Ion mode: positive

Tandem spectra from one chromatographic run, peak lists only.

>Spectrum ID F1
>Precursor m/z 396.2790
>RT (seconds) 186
m/z (Th)  RA
120.0890  127
121.0717  173
128.0423  189
128.0648  179
134.0960  158
142.0457  228
142.0583  999
145.1058  189
154.0825  129
159.1063  133
178.0923  145
178.1255  164
185.1075  183
192.1461  509
209.1067  125
231.1395  129
283.1211  216
293.1657  177
334.2758  581
335.2804  173
378.2769  251
396.2748  191
$$$$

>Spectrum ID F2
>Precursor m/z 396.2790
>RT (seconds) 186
m/z (Th)  RA
77.0450  108
110.0754  116
142.0518  999
147.1097  171
148.1180  106
159.1063  122
165.0739  114
172.1200  114
174.1285  142
185.1208  116
192.1470  205
207.1282  258
218.1243  148
222.1293  124
224.1404  106
239.1498  319
265.1749  249
280.8550  116
293.1671  158
294.1830  162
334.2787  280
341.2480  122
$$$$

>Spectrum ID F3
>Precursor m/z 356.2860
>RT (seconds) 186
m/z (Th)  RA
56.0518  81
74.0637  958
77.0436  88
79.0582  118
81.0743  226
83.0902  105
84.0465  93
91.0586  58
92.0647  46
93.0737  264
95.0874  224
97.1066  42
102.0586  857
105.0766  37
106.0553  65
107.0869  38
109.1056  41
120.0697  999
121.0720  44
121.1020  155
133.1074  49
135.0988  43
$$$$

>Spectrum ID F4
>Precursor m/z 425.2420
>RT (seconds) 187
m/z (Th)  RA
79.0515  319
129.0721  371
130.0744  333
142.0802  281
149.1335  275
171.1182  288
173.0881  776
186.1358  930
205.9881  419
217.1243  285
225.9645  272
226.9830  354
241.0867  711
244.1376  343
253.0111  312
259.1071  535
264.9919  350
304.0970  319
321.0599  999
322.0679  474
347.8272  292
425.2367  965
$$$$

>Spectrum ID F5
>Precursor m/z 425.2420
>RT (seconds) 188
m/z (Th)  RA
80.0541  207
86.9913  186
95.0887  683
161.1091  184
173.0917  250
186.1329  579
192.9962  209
206.9977  335
217.1222  376
233.0307  186
241.0927  354
248.0343  252
259.1044  245
264.9831  226
280.0106  230
304.1024  386
321.0616  999
322.0526  254
330.1122  263
362.0929  391
369.0948  181
425.2374  699
$$$$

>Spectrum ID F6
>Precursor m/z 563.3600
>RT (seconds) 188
m/z (Th)  RA
70.0686  666
84.0852  619
93.0737  485
94.0686  465
105.0761  382
129.0777  454
131.0891  560
136.1165  999
143.0921  403
145.1031  851
148.1133  397
157.1054  616
160.1212  567
161.0932  442
162.0958  596
164.1104  473
169.1045  447
182.1176  784
183.1232  617
188.1113  462
214.1299  508
253.1632  489
$$$$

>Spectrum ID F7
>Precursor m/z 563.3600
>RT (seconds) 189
m/z (Th)  RA
70.0699  656
105.0743  331
107.0897  295
108.0828  391
119.0900  420
131.0895  584
133.1071  438
136.1172  421
143.0859  324
145.1067  360
157.1056  569
164.1122  350
169.1061  461
171.1236  338
182.1215  999
183.1235  634
186.0973  383
209.1342  281
225.1674  280
260.1360  400
274.1508  306
286.1499  301
$$$$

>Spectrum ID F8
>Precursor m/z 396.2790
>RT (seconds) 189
m/z (Th)  RA
94.0663  247
117.0706  228
120.0831  231
122.0934  210
124.0392  245
134.0988  189
135.0810  320
142.0527  999
155.0897  160
171.1083  144
178.1148  247
178.1307  203
192.1467  311
218.0788  177
265.1775  198
278.1376  155
278.8967  240
310.2098  144
312.2384  205
321.2063  177
336.8763  163
378.2680  229
$$$$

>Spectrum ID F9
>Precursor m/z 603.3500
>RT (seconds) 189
m/z (Th)  RA
119.0877  40
172.0739  46
182.1266  37
192.1397  38
204.1058  135
208.1347  50
210.1300  53
268.1735  44
290.1802  236
309.1685  38
329.1719  38
378.2487  67
380.2325  504
380.2741  71
381.2323  102
382.2433  999
383.2437  103
424.2599  70
425.2643  55
513.3060  82
587.3648  56
603.3519  216
$$$$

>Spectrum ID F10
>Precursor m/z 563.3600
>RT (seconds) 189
m/z (Th)  RA
70.0674  850
84.0857  683
119.0889  945
131.0904  631
136.1158  909
154.1235  422
155.0896  445
157.1060  647
159.1178  449
164.1122  500
169.1060  470
174.1020  629
182.1227  999
183.1226  779
193.1052  620
209.1365  407
211.1568  420
223.1496  463
234.1155  540
240.1458  405
253.1654  559
451.2904  413
$$$$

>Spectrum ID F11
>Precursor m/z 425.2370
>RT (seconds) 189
m/z (Th)  RA
95.0893  225
205.9893  150
220.0056  175
223.9592  68
225.9747  90
226.9794  75
238.9835  56
248.0386  74
259.0998  59
262.0542  66
263.9789  65
264.9903  220
279.0127  94
287.0753  206
304.1030  141
321.0625  999
322.0645  173
323.0625  96
330.1156  185
362.0880  185
363.0958  70
408.0934  80
$$$$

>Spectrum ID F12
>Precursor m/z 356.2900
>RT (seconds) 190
m/z (Th)  RA
56.0554  29
67.0579  27
69.0745  34
74.0629  879
75.0649  30
77.0401  43
79.0574  165
81.0731  172
83.0880  73
84.0478  145
91.0587  108
93.0734  186
95.0895  204
97.1061  47
102.0588  999
103.0611  68
105.0682  34
107.0892  55
120.0701  805
121.0717  62
121.1044  90
135.1203  83
$$$$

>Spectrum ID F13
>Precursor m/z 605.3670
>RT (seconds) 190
m/z (Th)  RA
122.1017  53
132.0430  62
135.0465  62
159.0885  100
175.1174  61
204.1046  64
206.1549  49
254.1634  49
274.1838  56
276.1891  64
290.1833  157
314.1509  67
321.0682  57
381.2365  49
382.2440  999
383.2446  64
383.2622  60
408.2631  74
424.2766  48
524.8704  62
587.3519  126
605.3631  296
$$$$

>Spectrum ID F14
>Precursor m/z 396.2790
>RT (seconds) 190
m/z (Th)  RA
91.0588  70
102.0594  61
117.0606  58
120.0893  70
122.1004  103
128.0632  56
137.0716  57
142.0515  999
143.0522  61
160.1125  80
170.1454  82
192.1519  68
249.1656  156
263.1603  97
265.1765  96
293.1748  66
295.2300  227
325.1996  71
334.2775  191
337.2323  63
378.2737  122
379.2396  108
$$$$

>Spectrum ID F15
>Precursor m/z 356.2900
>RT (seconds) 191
m/z (Th)  RA
56.0516  38
67.0578  49
69.0737  77
74.0637  942
77.0410  52
79.0585  100
81.0726  161
83.0888  71
84.0476  148
91.0578  94
93.0729  213
95.0890  187
97.1053  31
102.0583  999
103.0629  76
105.0711  52
107.0880  77
109.1056  90
120.0697  902
121.0716  47
121.1048  132
135.1215  60
$$$$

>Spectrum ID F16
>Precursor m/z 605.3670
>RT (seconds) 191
m/z (Th)  RA
70.0722  60
137.0808  49
171.0837  62
172.0797  123
179.0867  112
187.0718  73
204.1044  83
240.1881  56
286.1734  48
290.1842  188
291.1845  53
376.0532  138
380.2621  84
382.2439  999
383.2475  154
398.2786  48
422.2430  51
424.2513  140
457.1859  54
513.3032  82
588.3605  87
605.3615  289
$$$$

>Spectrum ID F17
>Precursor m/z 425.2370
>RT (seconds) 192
m/z (Th)  RA
95.0888  272
205.9889  90
206.9975  81
208.0033  72
220.0080  96
224.9681  106
225.9732  96
226.9834  82
234.0219  80
248.0344  84
259.1011  192
264.9904  316
277.9947  91
287.0738  211
304.1024  81
321.0619  999
322.0645  108
323.0615  74
330.1149  119
362.0897  236
408.0937  59
425.2399  201
$$$$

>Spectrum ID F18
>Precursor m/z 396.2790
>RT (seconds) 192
m/z (Th)  RA
83.0906  92
91.0584  124
95.0904  83
108.0845  70
111.1211  70
142.0531  999
143.0535  69
145.1071  111
164.1100  73
192.1463  87
271.1109  66
279.1900  115
293.1783  76
308.2271  91
310.1544  67
321.1950  140
323.2167  87
334.2704  193
337.2346  100
354.2382  75
378.2733  113
396.2837  77
$$$$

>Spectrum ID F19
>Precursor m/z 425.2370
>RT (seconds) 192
m/z (Th)  RA
95.0892  260
205.9896  119
220.0042  133
223.9579  61
224.9675  72
225.9739  90
226.9805  99
259.1027  267
264.9907  196
265.9980  63
277.9962  101
279.0129  114
287.0760  163
304.1017  65
313.1822  64
321.0626  999
322.0635  142
323.0614  67
330.1147  100
362.0913  203
408.0976  64
425.2400  275
$$$$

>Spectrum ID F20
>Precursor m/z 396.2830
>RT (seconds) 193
m/z (Th)  RA
119.0880  264
142.0522  999
144.0820  256
174.1302  410
188.1006  204
188.1418  280
192.1427  745
193.1081  290
196.1164  243
224.0739  244
251.1495  331
251.1642  232
266.1473  241
269.1623  275
293.1627  759
321.2011  408
334.2762  643
337.2354  282
352.2485  254
364.2318  337
378.2594  220
396.2829  309
$$$$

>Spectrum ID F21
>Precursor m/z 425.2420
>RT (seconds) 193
m/z (Th)  RA
95.0892  287
205.9907  139
206.9974  146
220.0092  97
224.9678  123
225.9778  131
226.9807  97
231.1417  85
248.0365  98
259.1000  428
264.9883  282
265.9917  81
277.9969  91
287.0745  183
304.1006  132
321.0630  999
322.0670  182
323.0598  84
330.1163  196
362.0890  236
408.1015  100
425.2390  610
$$$$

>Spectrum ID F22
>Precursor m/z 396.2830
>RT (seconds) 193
m/z (Th)  RA
81.0743  147
95.0808  183
115.0547  184
121.0987  125
122.0964  356
122.1059  99
142.0524  999
149.1230  113
163.1076  133
172.1149  137
182.1284  190
190.1264  160
192.1447  604
209.1217  142
253.1345  116
281.2303  97
293.1690  104
304.1975  113
334.2819  261
350.8797  102
379.2395  118
396.2830  398
$$$$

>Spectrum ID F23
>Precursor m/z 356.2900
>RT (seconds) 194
m/z (Th)  RA
56.0544  43
69.0734  60
74.0639  999
75.0667  40
77.0423  47
79.0564  82
81.0737  163
83.0899  58
84.0471  166
91.0577  72
93.0752  102
94.0712  35
95.0887  198
102.0588  854
103.0603  40
105.0719  44
107.0873  41
109.1060  82
120.0699  838
121.1063  123
135.1230  47
137.1155  34
$$$$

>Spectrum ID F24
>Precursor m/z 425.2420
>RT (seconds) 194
m/z (Th)  RA
205.9906  105
206.9980  94
220.0059  148
224.9650  97
225.9744  177
226.9836  120
238.9842  106
259.0989  614
259.1368  105
260.1022  94
264.9887  339
277.9968  96
279.0091  87
287.0754  182
288.0765  83
304.1022  111
321.0604  999
322.0647  152
323.0641  113
330.1162  141
362.0874  264
425.2371  834
$$$$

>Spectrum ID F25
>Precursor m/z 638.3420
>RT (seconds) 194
m/z (Th)  RA
141.0208  111
154.0874  48
213.0921  22
217.1189  24
254.1069  570
255.1063  51
299.2662  31
363.1990  60
364.2084  21
407.2283  999
408.2315  253
$$$$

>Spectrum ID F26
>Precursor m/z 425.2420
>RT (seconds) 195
m/z (Th)  RA
95.0887  323
205.9889  64
206.9966  80
208.0038  67
220.0059  157
224.9649  101
225.9735  98
226.9840  85
259.1005  578
264.9908  351
277.9929  71
287.0748  238
288.0819  71
304.1000  164
306.0279  87
313.1882  65
321.0620  999
323.0568  74
330.1190  159
362.0921  324
408.0984  82
425.2394  635
$$$$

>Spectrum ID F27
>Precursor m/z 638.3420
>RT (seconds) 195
m/z (Th)  RA
109.1042  22
141.0207  104
154.0883  32
254.1066  523
255.1071  49
299.2671  44
363.2011  74
364.2036  26
407.2281  999
408.2336  163
409.2402  36
$$$$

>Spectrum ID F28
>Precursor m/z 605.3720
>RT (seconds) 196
m/z (Th)  RA
84.0498  38
86.1027  32
93.0733  25
136.1161  37
139.1269  30
204.1048  63
288.1985  37
290.1787  175
291.1863  60
380.2655  39
381.2705  37
382.2435  999
383.2429  176
424.2544  75
432.0913  39
473.2858  25
513.3059  34
514.3067  24
519.3004  25
543.3722  47
587.3516  138
590.3715  26
$$$$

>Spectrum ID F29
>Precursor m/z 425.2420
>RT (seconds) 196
m/z (Th)  RA
95.0899  327
141.9802  125
192.9923  155
205.9902  185
206.9957  142
220.0093  281
225.9730  181
226.9805  143
238.9874  129
248.0355  220
250.9846  118
259.0988  207
264.9909  361
287.0746  352
304.0998  262
321.0620  999
322.0657  129
323.0541  245
330.1224  171
362.0889  268
363.0923  114
425.2389  269
$$$$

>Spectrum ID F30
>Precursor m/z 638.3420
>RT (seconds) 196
m/z (Th)  RA
79.0592  37
95.0877  50
141.0187  97
154.0853  37
155.0904  47
157.1017  37
161.1466  35
183.0955  90
184.1401  37
200.1558  37
202.0889  46
241.0317  38
253.1652  39
254.1074  784
255.1098  79
363.1981  151
389.2171  59
407.2277  999
408.2311  301
409.2387  38
490.3083  35
509.2264  59
$$$$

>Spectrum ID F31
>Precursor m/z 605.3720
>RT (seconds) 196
m/z (Th)  RA
140.1110  22
204.1047  99
237.1438  23
272.1671  21
281.1186  27
290.1789  228
291.1884  34
296.1689  21
380.2702  56
382.2437  999
383.2437  224
384.2501  49
424.2567  66
429.2794  24
432.1076  35
513.3031  42
587.3505  41
588.3642  21
605.3681  224
$$$$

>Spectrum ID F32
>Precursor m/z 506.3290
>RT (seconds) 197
m/z (Th)  RA
137.0730  268
138.0754  18
152.0357  12
194.0472  12
248.1089  24
249.0920  7
266.1148  5
274.1060  6
276.1762  6
290.1164  39
308.1309  62
309.1294  13
364.2542  53
391.0966  7
392.2449  64
393.2422  16
404.8012  8
405.2110  5
488.3239  16
506.3278  999
$$$$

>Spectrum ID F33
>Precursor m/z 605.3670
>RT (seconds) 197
m/z (Th)  RA
143.0932  22
188.0753  29
204.1028  86
286.1824  25
290.1801  128
291.1851  33
378.2442  27
380.2672  51
382.2426  999
383.2215  54
383.2498  223
396.2527  28
424.2467  47
425.2571  24
432.0926  34
473.2969  25
495.2750  28
513.3028  70
543.3638  24
587.3591  105
588.3583  32
605.3618  354
$$$$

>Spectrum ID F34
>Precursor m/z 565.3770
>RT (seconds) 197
m/z (Th)  RA
93.0738  381
105.0734  422
119.0896  405
136.1160  679
143.0894  250
145.1040  522
155.0898  515
157.1008  421
169.1051  440
171.1204  270
174.0954  297
182.1223  999
183.1221  630
193.1052  334
197.1398  352
211.1171  359
211.1521  258
214.1281  314
225.1696  368
234.1210  263
235.1556  340
253.1661  757
$$$$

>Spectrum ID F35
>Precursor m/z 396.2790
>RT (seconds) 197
m/z (Th)  RA
84.0478  133
105.0711  142
106.0721  79
120.0844  92
121.0924  215
122.0988  81
124.0416  83
130.0676  148
134.1010  77
136.1018  79
142.0506  267
144.0728  79
144.0821  86
150.1340  88
170.0878  133
192.1428  999
265.1811  109
278.1797  85
321.1963  139
322.2133  99
334.2800  107
337.2293  236
$$$$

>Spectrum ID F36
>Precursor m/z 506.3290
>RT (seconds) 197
m/z (Th)  RA
105.0799  13
137.0726  528
138.0737  23
194.0507  17
248.1107  29
249.0951  20
266.1176  16
290.1186  58
308.1290  159
309.1390  17
364.2560  63
392.2543  35
488.3199  24
506.3313  999
$$$$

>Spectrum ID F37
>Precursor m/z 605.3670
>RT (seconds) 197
m/z (Th)  RA
192.0979  33
204.1042  100
239.1542  20
252.1785  28
288.2007  38
290.1806  186
380.2682  72
381.2657  50
382.2441  999
383.2460  131
384.2527  27
424.2558  84
432.0930  27
442.2927  21
513.3063  94
587.3543  36
588.3753  47
605.3669  319
$$$$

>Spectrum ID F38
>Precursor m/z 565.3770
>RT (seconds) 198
m/z (Th)  RA
70.0675  517
91.0589  321
94.0704  301
105.0720  401
108.0838  382
122.0642  295
131.0901  373
136.1151  510
143.0900  318
145.1059  426
155.0912  444
157.1045  305
159.1204  288
169.1046  313
174.0962  289
182.1223  999
183.1243  682
193.1091  300
209.1375  300
211.1166  363
225.1712  460
253.1669  442
$$$$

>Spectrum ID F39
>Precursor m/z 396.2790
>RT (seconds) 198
m/z (Th)  RA
121.0928  299
122.1030  178
134.1000  214
142.0515  831
160.1164  163
166.1244  184
169.1082  140
172.1167  157
192.1428  999
223.1402  161
250.1550  178
263.1594  284
279.1877  281
293.2076  128
295.2244  389
321.2074  416
324.1655  146
334.2783  351
336.2268  398
337.2309  305
379.2481  213
396.2790  473
$$$$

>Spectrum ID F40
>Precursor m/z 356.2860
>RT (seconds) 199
m/z (Th)  RA
56.0520  45
67.0568  49
69.0726  46
74.0636  999
75.0650  47
77.0421  90
79.0572  194
81.0734  191
83.0889  44
84.0475  168
91.0585  75
93.0740  206
95.0888  186
97.1050  41
102.0587  984
106.0536  47
107.0886  92
120.0697  847
121.0744  41
121.1053  118
135.1209  62
338.2775  42
$$$$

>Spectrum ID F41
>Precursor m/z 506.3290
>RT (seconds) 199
m/z (Th)  RA
137.0730  465
138.0748  18
152.0342  21
194.0424  11
248.1097  16
266.1198  20
290.1178  43
308.1277  142
309.1296  15
364.2536  40
392.2481  47
393.2492  10
488.3144  12
506.3307  999
$$$$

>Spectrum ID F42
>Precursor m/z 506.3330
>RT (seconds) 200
m/z (Th)  RA
111.1050  11
136.0710  17
137.0727  444
138.0743  20
147.0677  11
150.1228  10
194.0466  12
202.1310  10
248.1072  11
266.1111  12
290.1227  34
308.1298  109
309.1313  29
364.2522  46
365.2570  11
375.1539  11
392.2462  43
393.2511  36
409.3000  15
463.3273  10
488.3174  15
506.3311  999
$$$$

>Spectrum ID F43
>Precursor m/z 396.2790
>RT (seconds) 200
m/z (Th)  RA
97.0279  38
119.0865  58
124.0432  52
134.1022  41
142.0529  999
159.1145  43
174.1305  51
192.1451  96
193.1489  43
235.1313  73
263.1584  70
279.1934  37
293.1798  37
295.2362  54
304.1982  38
321.2027  50
322.2114  38
334.2806  158
337.2369  81
378.2746  173
379.2476  69
396.2814  261
$$$$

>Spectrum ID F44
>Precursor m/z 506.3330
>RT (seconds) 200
m/z (Th)  RA
137.0725  518
147.0637  14
152.0353  14
192.1420  31
194.0477  26
220.9842  18
248.1058  65
249.0901  23
249.1463  20
266.1201  39
273.1177  20
290.1143  68
308.1305  129
309.1301  13
364.2532  55
365.2615  18
390.1424  17
392.2467  71
393.2460  17
399.3120  16
488.3214  14
506.3315  999
$$$$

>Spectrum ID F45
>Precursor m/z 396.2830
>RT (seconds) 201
m/z (Th)  RA
124.0409  68
130.0726  64
135.1078  63
142.0520  999
167.0686  91
183.0387  70
192.1437  131
251.1546  63
263.1594  98
265.1817  65
279.1865  73
293.1703  71
295.2292  131
321.2013  184
334.2782  341
335.2228  68
336.2169  63
337.2363  80
364.2251  145
378.2649  170
379.2427  83
396.2788  259
$$$$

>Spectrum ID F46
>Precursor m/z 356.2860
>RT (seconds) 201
m/z (Th)  RA
56.0530  26
67.0573  46
69.0735  43
74.0636  874
77.0423  60
79.0578  98
81.0732  157
83.0890  62
84.0484  105
91.0581  65
93.0732  175
95.0892  181
97.1046  38
102.0587  999
103.0616  26
107.0896  77
109.1045  32
120.0694  793
121.0724  31
121.1062  111
135.1212  67
292.2690  30
$$$$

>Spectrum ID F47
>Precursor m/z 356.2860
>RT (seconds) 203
m/z (Th)  RA
56.0537  35
67.0574  33
69.0728  32
74.0633  852
77.0423  41
79.0575  124
81.0736  153
83.0886  52
84.0476  85
91.0582  90
93.0739  174
95.0896  154
97.1049  39
102.0584  999
103.0619  43
107.0871  55
109.1069  25
120.0697  709
121.0732  26
121.1050  110
135.1213  49
292.2713  27
$$$$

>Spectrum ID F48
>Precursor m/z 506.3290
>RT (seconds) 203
m/z (Th)  RA
137.0727  631
138.0758  31
147.0558  16
192.1403  16
194.0494  20
248.1063  22
266.1137  28
290.1159  61
308.1268  94
309.1360  18
364.2491  44
365.2520  21
392.2432  82
408.3776  14
506.3303  999
$$$$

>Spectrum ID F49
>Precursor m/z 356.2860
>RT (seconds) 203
m/z (Th)  RA
56.0528  37
67.0567  36
69.0740  35
74.0635  999
75.0657  32
77.0435  52
79.0574  112
81.0733  157
83.0893  55
84.0475  82
91.0569  110
93.0733  200
95.0891  190
97.1052  35
102.0587  984
103.0603  32
107.0886  96
109.1050  41
120.0697  837
121.0722  42
121.1034  115
135.1203  71
$$$$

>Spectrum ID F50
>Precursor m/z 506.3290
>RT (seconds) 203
m/z (Th)  RA
119.0879  14
137.0725  674
138.0759  45
152.0343  17
194.0495  18
248.1078  33
249.0941  15
290.1182  46
308.1317  75
364.2562  71
365.2623  27
392.2484  70
393.2522  27
488.3140  18
506.3303  999
$$$$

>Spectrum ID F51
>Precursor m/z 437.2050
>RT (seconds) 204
m/z (Th)  RA
81.0757  36
105.0720  39
119.0924  28
120.0842  66
121.0841  30
121.0955  27
122.0991  28
137.0724  29
150.1233  44
178.1217  123
188.0757  38
209.1224  25
219.1322  44
232.0969  35
252.9743  38
268.2761  52
299.2564  31
299.2811  28
303.1308  44
305.9931  23
396.2657  36
437.2049  999
$$$$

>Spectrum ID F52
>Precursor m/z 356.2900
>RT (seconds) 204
m/z (Th)  RA
56.0523  41
69.0740  78
74.0637  874
77.0367  57
77.0440  71
79.0566  134
81.0736  155
83.0894  125
84.0497  173
91.0553  87
93.0733  206
95.0894  234
96.0924  62
97.1065  85
102.0586  999
107.0897  77
108.0927  41
120.0698  856
121.0741  48
121.1045  147
135.1222  106
292.2652  71
$$$$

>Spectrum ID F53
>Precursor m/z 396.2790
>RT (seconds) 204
m/z (Th)  RA
91.0610  245
95.0879  249
119.0902  312
122.0979  243
134.1018  274
142.0512  820
169.9818  291
190.1288  241
192.1447  327
223.1375  280
251.1650  333
263.1534  817
265.1796  475
277.8491  352
279.1907  316
319.9958  383
321.2019  999
334.2761  450
336.2303  647
337.2317  521
355.2442  343
396.2828  441
$$$$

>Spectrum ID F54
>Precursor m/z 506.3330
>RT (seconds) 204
m/z (Th)  RA
72.0844  16
96.0893  15
137.0722  623
138.0765  32
142.0865  16
145.0443  18
152.0368  25
161.0654  14
165.0758  15
194.0417  50
214.1475  18
226.1496  20
248.1104  17
290.1189  63
308.1325  73
309.1339  41
364.2492  26
392.2403  16
392.2572  20
392.2973  14
415.0145  16
506.3306  999
$$$$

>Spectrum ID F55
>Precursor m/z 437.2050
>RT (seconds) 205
m/z (Th)  RA
99.0843  42
105.0688  38
109.1063  60
120.0864  185
122.1075  38
123.0510  41
128.0657  44
135.1010  77
147.0998  38
192.1440  70
202.1260  40
212.2440  65
233.1452  58
245.1899  47
273.0672  87
273.1236  87
287.1434  44
289.1830  44
299.2664  204
303.1203  41
337.1599  47
437.2072  999
$$$$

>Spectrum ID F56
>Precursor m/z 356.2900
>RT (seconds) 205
m/z (Th)  RA
74.0637  913
79.0566  218
80.0638  69
81.0722  85
83.0481  55
83.0904  94
84.0486  134
88.0433  90
91.0578  187
93.0726  174
95.0888  127
102.0587  999
103.0595  55
106.0542  80
107.0911  150
109.1109  52
120.0704  752
121.0696  63
121.1050  164
129.0709  57
135.1236  119
209.8822  50
$$$$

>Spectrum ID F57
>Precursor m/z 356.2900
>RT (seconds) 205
m/z (Th)  RA
56.0527  65
69.0721  59
74.0639  732
75.0644  59
79.0537  105
81.0747  137
84.0461  154
91.0608  58
93.0731  337
95.0882  272
97.1047  99
102.0574  999
105.0722  75
106.0589  73
120.0713  715
121.1039  119
122.1014  70
135.1247  65
192.0722  65
239.1103  61
255.8831  62
293.2746  72
$$$$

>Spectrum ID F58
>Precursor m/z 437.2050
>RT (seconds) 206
m/z (Th)  RA
95.0546  249
95.0893  270
100.0894  193
105.0725  390
120.0843  568
121.0723  215
136.0795  281
146.1064  537
150.0983  214
174.0893  193
185.0668  218
192.1404  579
193.1434  460
198.1374  207
213.1490  277
220.1375  218
247.1548  228
258.1638  204
268.2733  354
321.3369  267
390.0848  270
437.2014  999
$$$$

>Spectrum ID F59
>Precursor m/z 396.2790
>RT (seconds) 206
m/z (Th)  RA
91.0564  295
110.0770  999
110.1001  315
134.1023  315
142.0548  799
169.9814  368
190.1323  540
192.1439  667
249.1422  380
251.1677  351
263.1582  667
265.1891  324
278.1927  457
279.2087  365
321.2027  737
322.2084  312
336.2266  707
337.2332  555
349.1975  447
378.2685  287
379.2483  435
396.2847  375
$$$$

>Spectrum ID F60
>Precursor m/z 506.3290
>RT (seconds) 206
m/z (Th)  RA
84.0753  22
96.0819  26
120.0687  33
130.0679  27
130.0926  22
137.0734  418
145.1044  22
153.0193  22
179.0931  23
180.1084  27
248.1088  31
249.0925  31
266.1174  35
267.1254  26
290.1170  45
308.1326  41
392.2448  66
394.2704  28
405.2077  27
409.2708  23
425.8046  74
506.3279  999
$$$$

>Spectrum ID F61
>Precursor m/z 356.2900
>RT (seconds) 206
m/z (Th)  RA
74.0644  659
79.0566  126
81.0732  174
84.0477  81
91.0578  87
93.0731  201
95.0898  411
96.0883  65
97.1048  84
102.0584  999
104.0544  54
105.0723  70
106.0529  79
107.0898  182
120.0697  709
120.0855  95
122.1063  62
135.1214  185
145.0932  83
192.1074  58
238.0652  70
282.2918  242
$$$$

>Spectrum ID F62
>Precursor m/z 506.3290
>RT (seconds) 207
m/z (Th)  RA
105.0742  28
108.0820  35
120.0895  26
137.0722  486
137.1136  25
146.1056  26
153.0185  23
172.1211  33
194.0468  28
210.1148  27
236.1038  25
266.1141  71
274.1307  29
290.1195  77
308.1064  38
308.1321  87
319.1651  28
364.2571  60
392.2453  98
395.2534  29
466.4133  25
506.3318  999
$$$$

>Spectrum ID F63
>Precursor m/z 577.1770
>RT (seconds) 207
m/z (Th)  RA
116.0782  57
122.0620  75
210.0818  136
224.9701  50
228.0924  999
229.0939  104
350.0872  566
351.0915  139
352.0879  85
374.0893  114
376.0905  161
392.1021  115
402.0852  122
443.1093  306
444.1131  58
445.1099  59
453.1302  70
481.1112  52
541.1533  76
559.1598  162
573.4084  49
577.1707  353
$$$$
